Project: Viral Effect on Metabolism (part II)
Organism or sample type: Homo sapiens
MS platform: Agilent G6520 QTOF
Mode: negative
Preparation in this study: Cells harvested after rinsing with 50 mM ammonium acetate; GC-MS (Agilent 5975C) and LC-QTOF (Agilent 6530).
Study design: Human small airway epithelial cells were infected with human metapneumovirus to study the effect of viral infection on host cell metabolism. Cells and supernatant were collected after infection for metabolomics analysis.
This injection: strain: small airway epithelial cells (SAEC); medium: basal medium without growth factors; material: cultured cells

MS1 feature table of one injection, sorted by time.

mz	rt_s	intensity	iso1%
174.059	1062	1.7e3	-
312.976	1062	1.6e3	-
624.406	1062	1.1e3	-
296.998	1064	2.0e3	-
129.019	1064	1.3e3	-
152.045	1064	1.1e3	-
301.012	1065	2.1e3	-
301.014	1066	2.2e3	-
234.995	1066	2.2e3	-
179.029	1066	1.6e3	-
423.277	1066	1.5e3	-
565.316	1066	1.1e3	-
111.009	1067	2.6e3	-
204.033	1067	2.5e3	-
196.036	1067	2.2e3	-
134.036	1067	2.0e3	-
212.995	1067	1.3e3	-
192.065	1067	1.2e3	-
417.094	1067	1.2e3	-
89.043	1067	1.0e3	-
248.026	1068	2.7e3	-
219.018	1068	2.3e3	-
116.068	1068	2.1e3	-
294.991	1068	1.4e3	-
444.070	1068	1.2e3	-
90.019	1068	1.2e3	-
256.978	1068	1.1e3	-
120.037	1072	2.2e3	-
194.939	1072	2.1e3	-
780.027	1074	1.4e3	-
272.000	1076	3.4e3	-
620.017	1076	1.6e3	-
638.963	1077	3.6e3	-
654.937	1077	1.2e3	-
419.272	1077	1.0e3	-
622.991	1078	1.6e3	26
275.018	1078	1.4e3	-
307.073	1078	1.0e3	-
275.107	1078	1.0e3	-
622.985	1079	1.4e3	28
409.281	1079	1.1e3	-
209.071	1081	1.2e3	-
114.926	1082	1.5e3	-
365.227	1083	1.4e3	-
475.296	1083	1.1e3	-
359.199	1083	1.0e3	-
463.291	1085	1.4e3	-
409.277	1086	1.0e3	-
304.170	1087	1.3e3	-
206.966	1087	1.1e3	-
247.052	1088	2.6e3	-
202.053	1088	1.4e3	-
325.018	1088	1.2e3	-
297.204	1088	1.1e3	-
432.263	1088	1.0e3	-
271.020	1088	1.0e3	-
489.276	1089	1.9e3	-
391.250	1089	1.7e3	-
336.896	1089	1.3e3	-
186.988	1089	1.0e3	-
205.053	1089	1.0e3	-
132.997	1090	1.4e3	-
85.030	1090	1.2e3	-
375.176	1092	1.3e3	-
347.212	1094	1.1e3	-
390.253	1095	3.7e3	-
292.891	1095	1.3e3	-
477.331	1095	1.1e3	-
275.105	1095	1.1e3	-
271.082	1095	1.0e3	-
214.909	1095	1.0e3	-
983.995	1096	2.9e3	-
156.948	1096	1.7e3	-
1041.039	1096	1.1e3	-
176.979	1096	1.0e3	-
249.021	1097	3.0e3	-
271.023	1097	1.1e3	-
423.991	1098	1.1e3	-
435.285	1100	2.8e3	-
168.990	1100	1.1e3	-
487.281	1102	1.4e3	-
253.069	1103	1.1e3	-
463.282	1104	1.5e3	39
227.202	1104	1.4e3	-
591.333	1105	1.2e3	-
435.283	1106	2.7e3	-
463.290	1106	1.6e3	-
582.369	1107	2.1e3	-
432.266	1107	1.5e3	-
249.023	1108	2.6e3	-
291.214	1109	1.1e3	-
475.295	1109	1.0e3	-
489.271	1110	1.8e3	-
461.288	1110	1.7e3	-
583.343	1110	1.5e3	-
271.020	1110	1.1e3	-
375.182	1110	1.1e3	-
210.915	1111	2.1e3	-
447.273	1112	3.1e3	-
156.948	1112	1.7e3	-
